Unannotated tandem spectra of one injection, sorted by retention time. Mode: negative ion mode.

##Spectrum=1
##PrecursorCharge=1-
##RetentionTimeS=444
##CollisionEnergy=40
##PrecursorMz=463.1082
ProductMz rel_int
78.958    106
110.984   86
167.010   97
185.021   26
219.767   20
295.264   999

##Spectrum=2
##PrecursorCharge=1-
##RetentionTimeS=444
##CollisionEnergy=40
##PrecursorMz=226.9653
ProductMz rel_int
70.998    73
79.075    47
86.993    115
92.995    98
102.988   135
114.988   146
130.982   889
140.995   93
142.992   131
158.977   999
162.998   146
166.993   54
178.992   102
186.997   48
206.987   69

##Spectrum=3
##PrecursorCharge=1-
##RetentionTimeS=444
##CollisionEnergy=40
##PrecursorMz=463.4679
ProductMz rel_int
78.958    102
110.984   80
167.010   98
185.021   24
295.264   999
296.267   46

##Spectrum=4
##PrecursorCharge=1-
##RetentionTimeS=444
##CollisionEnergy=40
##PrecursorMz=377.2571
ProductMz rel_int
78.958    365
104.953   517
129.837   91
132.003   85
159.081   284
196.166   116
202.993   116
219.034   705
240.930   138
265.159   999
268.943   333
270.922   151
288.987   103
316.984   158
336.994   135
356.985   146

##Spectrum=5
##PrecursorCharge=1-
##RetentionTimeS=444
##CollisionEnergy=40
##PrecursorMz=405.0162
ProductMz rel_int
95.979    169
150.950   191
172.885   311
200.881   777
220.273   999
240.990   458
260.997   260
268.868   405
269.888   164
296.995   196
304.984   209
364.981   389
384.995   208

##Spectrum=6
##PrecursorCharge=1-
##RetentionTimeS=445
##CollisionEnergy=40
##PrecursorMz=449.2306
ProductMz rel_int
78.958    386
92.994    110
110.984   111
146.960   154
152.995   508
166.179   105
174.955   159
214.898   89
224.853   109
224.875   129
253.217   132
264.993   123
281.212   999
281.249   625
348.988   119
375.314   98
388.992   146
408.994   203
449.227   208

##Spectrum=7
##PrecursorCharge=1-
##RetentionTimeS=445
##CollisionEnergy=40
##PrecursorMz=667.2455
ProductMz rel_int
78.958    121
110.983   80
112.984   230
167.010   141
190.928   40
199.171   60
207.109   32
220.979   210
234.997   46
295.264   999
326.224   36
463.283   559
489.509   43
531.271   293
540.614   41

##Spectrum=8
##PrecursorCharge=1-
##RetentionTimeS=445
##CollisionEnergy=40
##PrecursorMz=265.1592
ProductMz rel_int
61.987    134
78.958    487
79.956    999
91.872    75
93.033    129
94.980    580
96.959    671
107.959   83
112.984   423
115.919   110
129.973   77
159.080   555
176.994   107
178.991   310
196.868   169
204.989   123
211.816   89
216.988   466
218.841   191
218.867   507
222.076   192
224.996   129
244.982   503
245.006   98

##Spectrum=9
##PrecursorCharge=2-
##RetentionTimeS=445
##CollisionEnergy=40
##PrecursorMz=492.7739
ProductMz rel_int
78.958    365
81.548    42
140.010   61
152.995   733
183.719   49
196.037   112
214.047   50
218.310   69
218.344   74
218.422   45
218.510   128
218.534   293
218.556   82
227.201   917
228.204   62
231.598   43
267.233   926
268.237   85
295.228   999
295.264   112
296.228   58
303.451   46
344.941   118
392.980   53
424.249   104
432.996   64
452.983   71
472.997   87
492.775   234
510.990   53
536.753   47
552.939   44
563.311   61
717.308   82
757.348   51
887.870   52

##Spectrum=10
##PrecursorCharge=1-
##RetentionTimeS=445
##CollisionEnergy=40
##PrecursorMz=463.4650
ProductMz rel_int
78.958    96
110.984   81
167.010   110
185.021   27
218.251   24
295.264   999
296.267   51

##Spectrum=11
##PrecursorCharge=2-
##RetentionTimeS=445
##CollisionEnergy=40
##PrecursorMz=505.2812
ProductMz rel_int
78.958    63
110.984   33
152.995   64
155.106   26
164.926   28
167.011   33
171.102   43
174.955   23
185.021   29
218.277   56
218.304   45
251.201   103
253.217   93
267.233   105
269.177   23
269.212   999
270.216   23
340.984   31
424.987   29
437.230   618
444.990   21
484.992   25
487.024   25
505.285   35

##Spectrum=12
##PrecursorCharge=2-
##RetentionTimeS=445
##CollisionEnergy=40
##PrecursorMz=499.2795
ProductMz rel_int
71.032    195
78.078    223
78.958    578
120.090   216
126.566   196
152.995   886
158.977   999
204.797   241
218.259   435
218.294   494
224.860   317
224.882   389
227.201   881
267.232   459
280.014   221
290.986   268
310.992   246
314.987   309
342.905   285
350.988   308
371.005   238
375.007   283
378.984   323
388.984   257
398.985   271
418.988   364
438.983   387
458.993   362
478.988   635
499.281   522
529.472   215
537.179   262

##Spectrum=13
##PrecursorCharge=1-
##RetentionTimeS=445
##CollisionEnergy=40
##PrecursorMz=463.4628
ProductMz rel_int
78.958    108
110.984   79
167.011   106
185.021   24
295.264   999
296.267   50

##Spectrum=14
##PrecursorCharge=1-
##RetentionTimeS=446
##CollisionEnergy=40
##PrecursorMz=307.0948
ProductMz rel_int
64.052    20
78.958    24
89.064    22
99.006    24
99.062    21
102.956   999
112.984   149
170.943   66
190.991   37
195.117   136
202.993   29
216.988   50
226.993   26
238.932   35
238.993   24
239.107   263
239.131   26
263.143   30
266.984   146
278.986   30
282.062   23
286.994   89
307.097   46

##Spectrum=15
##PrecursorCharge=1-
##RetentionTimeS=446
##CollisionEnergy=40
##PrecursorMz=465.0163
ProductMz rel_int
78.958    158
110.984   94
167.010   113
168.013   27
185.022   23
199.170   118
200.173   58
267.232   67
295.264   280
296.267   999
297.270   140
396.215   38
397.220   35

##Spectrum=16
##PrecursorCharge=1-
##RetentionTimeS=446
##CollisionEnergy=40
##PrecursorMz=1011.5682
ProductMz rel_int
78.958    709
96.968    69
152.995   999
253.218   270
267.233   247
524.622   31
546.286   109
560.300   149
667.773   33
1011.570  346

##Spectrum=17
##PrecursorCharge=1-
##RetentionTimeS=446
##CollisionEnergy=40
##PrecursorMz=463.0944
ProductMz rel_int
78.958    86
110.984   73
167.010   102
185.021   23
295.264   999

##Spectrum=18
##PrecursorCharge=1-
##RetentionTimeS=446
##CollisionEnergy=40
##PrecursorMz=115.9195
ProductMz rel_int
99.925    350
100.925   14
115.920   999

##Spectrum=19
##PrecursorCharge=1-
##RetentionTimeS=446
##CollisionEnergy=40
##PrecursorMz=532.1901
ProductMz rel_int
53.987    21
78.958    237
110.984   83
112.984   27
167.011   133
185.020   33
199.149   32
199.170   955
214.047   24
218.753   198
267.233   61
295.264   299
296.267   999
396.215   460
463.285   59
464.205   131
464.285   867

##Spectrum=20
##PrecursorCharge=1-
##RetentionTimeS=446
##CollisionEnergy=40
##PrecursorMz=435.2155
ProductMz rel_int
78.958    76
110.984   59
167.011   53
185.022   35
267.197   165
267.232   999
268.234   34

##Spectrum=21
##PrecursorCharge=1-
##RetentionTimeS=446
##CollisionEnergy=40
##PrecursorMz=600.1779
ProductMz rel_int
78.958    126
97.974    36
110.984   53
112.984   158
192.019   37
196.038   49
199.170   999
217.771   132
217.813   143
224.869   59
295.264   145
296.268   332
396.216   541
438.275   44
464.204   255
464.287   279
532.276   98

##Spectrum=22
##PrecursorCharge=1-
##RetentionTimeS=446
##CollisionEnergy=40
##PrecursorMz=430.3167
ProductMz rel_int
78.958    999
158.978   263
183.210   231
226.966   216
274.785   174

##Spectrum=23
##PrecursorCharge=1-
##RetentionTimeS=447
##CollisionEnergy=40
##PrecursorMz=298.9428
ProductMz rel_int
78.958    27
79.956    199
87.922    21
94.924    42
98.954    71
99.924    26
116.927   24
116.995   37
152.995   23
190.992   32
194.058   23
218.987   38
219.009   20
238.993   49
258.999   44
278.983   134
298.943   999

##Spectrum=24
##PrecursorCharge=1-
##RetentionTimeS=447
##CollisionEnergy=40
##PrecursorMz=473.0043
ProductMz rel_int
95.981    258
110.072   282
188.946   297
200.880   592
209.263   298
224.862   429
224.883   339
269.213   328
328.981   380
412.987   452
432.988   429
451.186   300
452.983   335
472.999   999

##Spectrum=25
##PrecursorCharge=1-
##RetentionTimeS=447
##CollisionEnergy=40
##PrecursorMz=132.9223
ProductMz rel_int
100.932   39
115.920   999
116.920   82
117.917   60
132.922   113

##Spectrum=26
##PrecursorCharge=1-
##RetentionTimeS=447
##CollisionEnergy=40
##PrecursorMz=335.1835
ProductMz rel_int
100.932   306
103.056   69
115.919   855
130.943   852
182.029   68
187.000   96
218.853   599
223.207   81
228.990   165
238.993   69
265.048   77
266.987   194
267.196   999
274.993   79
289.179   452
294.983   215
314.988   275
335.183   325

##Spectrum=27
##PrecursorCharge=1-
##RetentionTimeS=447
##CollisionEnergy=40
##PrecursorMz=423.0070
ProductMz rel_int
78.958    581
152.995   999
167.011   92
227.201   92
253.219   161
254.221   587
255.233   945
270.752   83
278.986   202
342.986   85
362.988   120
382.993   127
402.979   88

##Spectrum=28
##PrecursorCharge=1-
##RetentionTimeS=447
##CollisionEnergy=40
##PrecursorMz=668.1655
ProductMz rel_int
78.958    165
112.984   460
199.170   999
295.266   91
296.268   277
375.088   80
396.218   334
464.206   547
464.285   274
482.909   94
529.554   92

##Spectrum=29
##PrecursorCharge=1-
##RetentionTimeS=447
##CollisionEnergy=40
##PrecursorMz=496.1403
ProductMz rel_int
78.958    576
152.995   412
179.892   120
196.895   183
199.170   206
215.170   117
218.207   126
218.232   999
249.019   105
268.238   183
298.247   139
299.219   138
496.143   432

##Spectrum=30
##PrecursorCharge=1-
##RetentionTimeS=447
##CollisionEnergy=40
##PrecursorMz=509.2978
ProductMz rel_int
59.013    382
78.958    397
119.099   76
146.960   276
152.995   391
174.955   317
194.768   65
199.169   209
201.171   88
227.201   999
236.210   100
251.202   149
252.205   277
281.093   70
304.913   328
312.226   295
418.961   265
488.996   108
509.297   579

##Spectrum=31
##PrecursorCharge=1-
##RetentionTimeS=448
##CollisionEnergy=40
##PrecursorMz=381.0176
ProductMz rel_int
56.927    178
75.937    242
78.958    488
109.061   247
152.995   967
174.955   292
320.993   217
340.980   999
360.993   325

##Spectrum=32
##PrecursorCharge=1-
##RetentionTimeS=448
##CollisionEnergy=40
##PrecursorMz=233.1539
ProductMz rel_int
63.961    25
86.069    25
116.995   42
136.931   103
164.926   168
164.955   21
166.991   41
204.989   35
212.997   38
233.154   999

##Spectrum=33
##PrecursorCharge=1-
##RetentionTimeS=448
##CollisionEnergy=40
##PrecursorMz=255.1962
ProductMz rel_int
92.995    127
104.994   39
118.925   41
156.077   47
166.992   67
170.987   55
183.176   44
194.987   86
198.066   46
206.988   57
214.993   184
220.116   241
223.027   64
226.763   51
235.000   95
255.196   999

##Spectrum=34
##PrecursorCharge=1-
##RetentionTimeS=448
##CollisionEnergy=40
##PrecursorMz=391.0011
ProductMz rel_int
139.957   150
218.970   381
218.996   999
266.987   218
268.944   193
286.991   208
330.984   209
350.989   475
370.983   394

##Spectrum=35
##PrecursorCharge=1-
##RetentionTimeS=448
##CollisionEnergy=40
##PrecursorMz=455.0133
ProductMz rel_int
78.958    835
81.070    401
103.956   444
112.984   922
199.170   999
224.859   591
224.881   658
227.201   816
287.222   913
290.988   811
374.987   720
384.805   420
390.357   417
434.992   495

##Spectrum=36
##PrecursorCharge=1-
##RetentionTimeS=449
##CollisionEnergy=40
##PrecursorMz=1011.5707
ProductMz rel_int
78.958    620
96.969    49
113.999   29
152.995   999
159.896   28
211.032   32
220.160   156
253.217   297
267.232   273
322.045   37
546.285   129
560.301   153
773.509   35
1011.566  268

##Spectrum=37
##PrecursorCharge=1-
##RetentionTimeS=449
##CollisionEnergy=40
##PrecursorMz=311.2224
ProductMz rel_int
72.992    27
75.007    50
118.965   92
146.960   567
174.955   999
175.959   23
197.118   50
219.057   55
242.943   82
250.994   21
290.986   33
311.223   48

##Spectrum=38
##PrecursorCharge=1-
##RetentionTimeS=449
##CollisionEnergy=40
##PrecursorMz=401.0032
ProductMz rel_int
78.958    142
82.868    111
90.043    100
112.985   195
150.170   102
184.132   116
218.218   999
228.990   141
256.983   141
262.227   114
296.997   118
314.987   139
340.985   198
360.995   178
380.997   230

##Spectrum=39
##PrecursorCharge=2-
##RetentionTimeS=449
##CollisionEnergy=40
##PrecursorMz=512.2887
ProductMz rel_int
71.833    113
78.957    328
86.322    108
93.554    110
98.651    126
152.995   557
166.312   117
168.916   137
178.753   129
218.134   124
218.172   197
218.223   373
224.866   169
224.887   137
230.509   133
253.217   368
262.426   166
267.232   999
344.940   148
493.977   196
512.293   317
747.966   154

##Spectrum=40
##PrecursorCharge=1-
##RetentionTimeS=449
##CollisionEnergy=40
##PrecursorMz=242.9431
ProductMz rel_int
118.965   198
146.960   745
160.975   33
174.955   999
222.001   29

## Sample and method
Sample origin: Edwardsiella tarda
Acquired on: Agilent 6470A
Preparation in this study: Cells grown in M9 with or without Arg for 5 h, quenched in cold methanol, extracted with methanol, dried, redissolved in 80% methanol; Vanquish UHPLC with C18 column, Orbitrap MS, Compound Discoverer.
Run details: treatment: control (no arginine); strain: ATCC 15947; medium: M9 minimal medium; time: 5 h; material: Bacterial cells
Dataset: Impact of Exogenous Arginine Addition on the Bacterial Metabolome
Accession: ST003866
